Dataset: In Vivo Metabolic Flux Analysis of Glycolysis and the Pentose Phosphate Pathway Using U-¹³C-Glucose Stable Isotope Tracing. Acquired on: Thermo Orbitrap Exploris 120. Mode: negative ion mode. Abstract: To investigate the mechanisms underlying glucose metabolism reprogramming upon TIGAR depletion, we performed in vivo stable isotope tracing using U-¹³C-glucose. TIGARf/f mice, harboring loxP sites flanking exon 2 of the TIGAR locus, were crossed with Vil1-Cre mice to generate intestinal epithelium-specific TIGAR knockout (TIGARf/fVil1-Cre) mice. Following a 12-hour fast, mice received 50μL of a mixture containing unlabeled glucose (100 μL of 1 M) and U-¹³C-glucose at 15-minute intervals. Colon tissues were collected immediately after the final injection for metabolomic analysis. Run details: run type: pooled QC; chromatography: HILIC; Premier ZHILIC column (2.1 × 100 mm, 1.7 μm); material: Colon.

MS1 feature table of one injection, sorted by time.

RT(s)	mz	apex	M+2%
1	160.9358	3.2e5	-
3	191.9838	3.0e5	-
3	118.9269	2.9e5	-
3	194.9058	1.6e6	-
4	158.9391	1.2e6	-
4	168.9894	1.1e6	-
4	160.9358	3.4e5	-
4	114.9341	5.9e5	-
5	154.9474	4.3e5	-
7	161.9136	2.7e5	-
9	168.9894	1.1e6	-
9	161.9136	2.9e5	-
9	141.0169	4.5e5	-
11	168.9894	1.1e6	-
12	161.9136	2.9e5	-
13	114.9341	5.0e5	-
13	117.9287	1.2e6	-
13	141.0169	3.9e5	-
14	154.9474	4.3e5	-
15	168.9894	1.1e6	-
16	160.9359	3.5e5	-
16	118.9269	2.9e5	-
16	154.9474	4.1e5	-
17	172.9579	3.1e5	-
18	141.0169	4.1e5	-
19	160.9360	3.8e5	-
20	915.5990	7.3e5	21
20	160.9355	5.5e5	-
20	773.5878	4.2e5	20
20	159.9392	3.2e5	-
20	161.9136	2.8e5	-
20	655.4216	9.3e5	-
20	409.3111	4.2e5	-
20	787.1909	3.4e5	-
20	191.9838	3.2e5	-
20	675.5207	2.9e5	-
20	117.9287	1.3e6	-
20	407.2955	1.2e6	-
20	661.4391	1.1e6	-
20	165.0408	1.0e6	-
20	91.0221	1.0e6	-
20	595.1534	8.0e5	-
20	659.1660	7.0e5	-
20	149.0096	5.0e5	-
20	723.1783	4.6e5	-
20	585.3289	4.1e5	-
20	283.1102	2.7e5	-
20	443.2474	2.0e6	-
20	217.8539	1.0e6	-
20	285.2225	8.3e5	-
20	297.0472	5.5e5	-
20	294.8311	5.5e5	-
20	73.0295	5.3e5	-
20	534.2624	4.8e5	-
20	531.1410	4.8e5	-
20	391.2492	4.7e5	-
20	157.1234	4.3e5	-
20	445.3687	4.2e5	-
20	280.0476	4.0e5	-
20	313.0786	3.6e5	-
21	917.4274	2.5e6	-
21	868.5214	2.4e6	-
21	434.2660	2.3e6	-
21	941.4271	1.7e6	-
21	943.4434	1.3e6	-
21	463.3063	8.8e5	-
21	96.1676	7.8e5	-
21	389.2909	5.5e5	-
21	441.3221	4.4e5	-
21	848.5345	2.1e6	19
21	477.1949	1.8e6	-
21	919.4432	1.7e6	22
21	277.1660	1.6e6	-
21	301.1662	1.4e6	-
21	453.1951	1.1e6	-
21	893.4271	9.7e5	-
21	455.2106	7.7e5	-
21	198.0309	7.2e5	-
21	114.9341	7.1e5	-
21	723.5933	6.7e5	-
21	321.0279	6.1e5	-
21	349.0227	6.0e5	-
21	513.3220	5.5e5	-
21	118.9269	5.4e5	-
21	475.3426	4.7e5	-
21	515.3378	4.5e5	-
21	479.2104	4.5e5	-
21	375.2422	3.8e5	-
21	126.9050	3.7e5	-
21	870.4305	3.4e5	-
21	351.3267	3.3e5	-
21	219.1754	3.0e5	-
21	236.1053	2.9e5	-
21	293.1794	2.7e6	-
21	337.3112	2.5e6	-
21	233.1547	2.3e6	-
21	158.9391	1.9e6	-
21	365.3423	1.4e6	-
21	361.3111	1.4e6	-
21	180.0316	1.4e6	-
21	706.5163	1.3e6	-
21	250.1449	1.1e6	-
21	136.8917	1.1e6	-
21	421.2264	9.6e5	-
21	479.2838	8.9e5	-
21	363.3267	7.4e5	-
21	367.3581	4.7e5	-
21	335.2956	2.5e6	-
21	208.0264	2.3e6	-
21	656.5009	2.0e6	-
21	232.0364	1.9e6	-
21	795.5185	1.4e6	-
21	239.0597	1.3e6	-
21	702.4852	1.2e6	-
21	660.5284	1.2e6	-
21	659.5252	1.1e6	-
21	678.4849	1.0e6	-
21	680.5007	9.7e5	-
21	337.2055	9.1e5	-
21	791.4868	8.3e5	-
21	635.5251	7.4e5	-
21	654.4850	5.3e5	-
22	311.2954	2.1e6	-
22	769.5023	2.1e6	-
22	363.2517	1.3e6	-
22	771.5172	1.2e6	-
22	303.2202	1.2e6	-
22	431.1894	9.9e5	-
22	815.4866	9.2e5	-
22	296.2677	9.1e5	-
22	211.1339	8.8e5	-
22	297.2800	8.5e5	-
22	96.2791	4.9e5	-
22	70.3122	8.4e5	-
22	224.0279	6.2e5	-
22	405.1739	1.5e6	-
22	293.2486	1.2e6	-
23	191.1805	1.7e6	-
23	155.0269	1.4e6	-
23	70.3125	1.2e6	-
23	75.8085	8.3e5	-
23	864.5751	2.2e6	-
23	381.1739	1.5e6	-
23	868.6058	1.4e6	-
23	745.5022	1.2e6	-
23	429.1736	1.1e6	-
23	773.5327	1.1e6	-
23	770.5065	9.5e5	-
23	772.5231	9.1e5	-
23	81.8086	8.6e5	-
23	76.3125	6.2e5	-
23	379.1580	1.1e6	-
23	335.1106	2.7e6	-
23	229.1961	2.2e6	-
23	184.9843	1.9e6	-
23	267.1139	8.7e5	-
23	286.2620	8.0e5	-
23	561.4881	6.6e5	-
24	818.5902	1.7e6	-
24	249.1497	1.7e6	-
24	814.5599	1.5e6	-
24	307.1915	1.5e6	-
24	764.5236	1.2e6	-
24	844.6049	7.3e5	-
24	738.5079	6.3e5	-
24	403.1582	1.9e6	-
24	722.5126	1.9e6	-
24	433.2723	1.9e6	-
24	434.2370	1.8e6	-
24	746.5118	1.7e6	-
24	205.1962	1.3e6	-
24	412.2524	1.2e6	-
24	291.2329	8.7e5	-
24	411.2404	7.2e5	-
24	358.2422	6.0e5	-
24	866.5904	2.0e6	-
24	347.2592	1.4e6	-
24	270.2519	9.4e5	-
24	788.5441	9.2e5	-
24	762.5075	8.7e5	-
24	869.6096	8.6e5	-
24	559.4723	7.7e5	-
25	449.2674	1.6e6	-
25	451.2830	2.5e6	-
25	842.5912	2.4e6	-
25	249.1860	2.2e6	-
25	386.2370	2.0e6	-
25	343.2279	1.7e6	-
25	790.5601	1.1e6	-
25	275.2017	1.0e6	-
25	252.2050	8.9e5	-
25	234.9837	8.2e5	-
25	377.2097	5.8e5	-
25	819.5941	5.5e5	-
25	345.2435	1.2e6	-
25	361.2366	1.1e6	-
25	838.5599	1.1e6	-
25	337.2368	8.3e5	-
25	867.5944	8.2e5	-
25	317.2121	8.0e5	-
25	812.5438	6.2e5	-
26	168.9894	2.2e6	-
26	213.1860	1.5e6	-
26	323.2593	1.2e6	-
26	239.2017	1.1e6	-
26	307.2278	5.4e5	-
26	377.0700	2.1e6	-
26	239.1288	6.2e5	-
26	379.2254	5.5e5	-
26	293.2122	2.1e6	-
26	216.8538	4.6e5	-
26	121.0295	1.9e6	-
26	298.2468	1.2e6	-
26	225.0720	1.1e6	-
26	277.1809	6.2e5	-
26	314.2162	3.5e5	-
26	455.1949	3.3e5	-
26	762.5280	3.3e5	-
26	359.2226	3.0e5	-
26	331.2565	2.8e5	-
27	453.3010	2.4e6	-
27	269.1313	1.6e6	-
27	508.3045	5.2e5	-
27	464.2780	4.1e5	-
27	283.2277	3.0e5	-
27	249.1530	2.3e6	-
27	272.2312	1.4e6	-
27	630.3412	9.6e5	-
27	138.0197	6.1e5	-
27	869.6100	5.8e5	-
27	211.1703	5.1e5	-
27	791.5629	4.9e5	-
27	766.5397	3.2e5	-
27	456.1928	2.8e5	-
27	197.1547	1.7e6	-
27	817.5793	1.7e6	-
27	761.5813	1.4e6	-
27	815.5633	6.0e5	-
27	277.1445	5.5e5	-
27	335.2227	5.5e5	-
27	457.2105	3.5e5	-
27	789.5482	3.1e5	-
27	608.3571	2.7e5	-
27	421.2361	2.6e5	-
27	160.9355	2.6e5	-
27	84.9907	4.0e5	-
27	379.2491	3.5e5	-
28	185.1547	1.3e6	-
28	267.1966	1.0e6	-
28	281.2124	1.0e6	-
28	275.1437	8.8e5	-
28	183.0047	6.2e5	-
28	257.2122	4.7e5	-
28	845.6105	4.4e5	-
28	261.1861	3.1e5	-
28	255.1966	3.1e5	-
28	387.2518	3.0e5	-
28	456.3201	1.6e6	-
28	311.2228	9.3e5	-
28	376.2936	7.4e5	-
28	214.0986	6.3e5	-
28	187.0877	6.0e5	-
28	249.1496	4.3e5	-
28	248.1326	1.5e6	-
28	235.1373	4.4e5	-
28	447.3479	2.8e5	-
28	131.0714	2.6e5	-
28	93.0094	4.2e5	-
29	375.2904	2.5e6	-
29	243.1966	9.4e5	-
29	556.3046	5.4e5	-
29	321.0438	4.9e5	-
29	245.0125	3.5e5	-
29	313.2385	9.7e5	-
29	281.2404	8.7e5	-
29	135.0451	5.7e5	-
29	530.2893	5.7e5	-
29	433.3323	4.5e5	-
29	201.0227	4.4e5	-
29	337.3113	4.4e5	-
29	225.0076	4.4e5	-
29	638.4407	4.0e5	-
29	272.0962	3.7e5	-
29	246.1169	3.0e5	-
29	230.9969	2.9e5	-
29	70.0298	1.2e6	-
29	328.2129	4.1e5	-
29	183.1390	3.8e5	-
29	437.2674	2.7e5	-
30	234.1169	4.5e5	-
30	277.1228	3.5e5	-
30	98.9490	3.3e5	-
30	585.3513	3.2e5	-
30	804.6120	3.0e5	-
30	319.1333	3.0e5	-
30	802.5969	2.9e5	-
30	236.1054	2.7e6	-
30	552.2733	2.1e6	-
30	608.3936	1.9e6	-
30	221.1547	1.4e6	-
30	157.1233	9.0e5	-
30	315.2541	7.9e5	-
30	469.2960	7.8e5	-
30	636.4245	6.3e5	-
30	596.3934	5.9e5	-
30	260.1438	5.4e5	-
30	584.3579	4.3e5	-
30	265.1809	4.1e5	-
30	554.2892	4.1e5	-
30	640.2922	3.9e5	-
30	485.3272	3.6e5	-
30	193.1234	3.3e5	-
30	507.2919	3.1e5	-
30	535.3042	3.1e5	-
30	305.1758	3.1e5	-
30	778.5970	2.9e5	-
30	220.1468	2.9e5	-
30	472.2188	2.7e5	-
30	165.9791	1.1e6	-
30	834.5277	7.4e5	-
30	309.1705	6.9e5	-
30	810.5292	5.3e5	-
30	630.3775	4.2e5	-
30	227.1653	3.7e5	-
30	634.4088	2.7e5	-
30	776.5809	2.7e5	-
30	300.1024	9.3e5	-
30	153.0194	5.2e5	-
30	169.1234	4.2e5	-
31	886.5532	1.3e6	-
31	473.3272	1.2e6	-
31	384.9715	1.1e6	-
31	414.2134	8.4e5	-
31	395.1241	4.3e5	-
31	628.1982	4.1e5	-
31	368.1051	3.8e5	-
31	594.3775	3.1e5	-
31	883.5341	1.4e6	-
31	269.1395	7.2e5	-
31	610.4095	4.9e5	-
31	609.3967	5.9e5	-
31	291.1385	5.7e5	-
31	79.9572	5.5e5	-
31	501.3002	4.4e5	-
31	534.2921	3.8e5	-
31	682.3394	3.0e5	-
31	158.9391	1.2e6	-
31	220.1013	1.2e6	-
31	107.0502	1.2e6	-
31	203.0019	6.4e5	-
31	225.1860	5.5e5	-
31	504.2734	3.9e5	-
31	237.1496	3.8e5	-
31	474.3305	3.8e5	-
32	565.3622	2.3e6	-
32	215.1652	1.6e6	-
32	835.5330	5.5e5	-
32	492.3460	3.8e5	-
32	506.2888	1.2e6	-
32	457.3323	1.2e6	-
32	533.2888	1.1e6	-
32	604.3627	1.1e6	-
32	557.2893	1.0e6	-
32	626.3464	7.7e5	-
32	884.5373	7.6e5	-
32	559.3044	6.3e5	-
32	501.3221	3.9e5	-
32	499.2844	3.4e5	-
32	237.0802	3.0e5	-
32	138.5875	2.9e5	-
32	857.5183	2.2e6	-
32	859.5337	1.1e6	-
32	538.3514	1.1e6	-
32	497.2883	1.1e6	-
32	833.5185	8.3e5	-
32	285.2071	5.6e5	-
32	881.5186	4.4e5	-
32	297.1344	4.3e5	-
32	488.3146	4.1e5	-
32	349.2021	2.7e5	-
33	606.3778	1.5e6	-
33	481.2572	1.3e6	-
33	566.3827	1.2e6	-
33	563.3466	1.1e6	-
33	556.3264	6.8e5	-
33	409.2360	5.7e5	-
33	327.2178	4.3e5	-
33	490.3298	4.1e5	-
33	505.2572	4.1e5	-
33	532.3410	3.7e5	-
33	485.2908	3.1e5	-
33	528.3096	1.3e6	-
33	277.1227	9.2e5	-
33	1049.6780	7.9e5	-
33	369.2142	5.8e5	-
33	199.1704	5.2e5	-
33	270.2075	4.5e5	-
33	287.2228	4.5e5	-
33	534.3565	4.4e5	-
33	605.3656	4.3e5	-
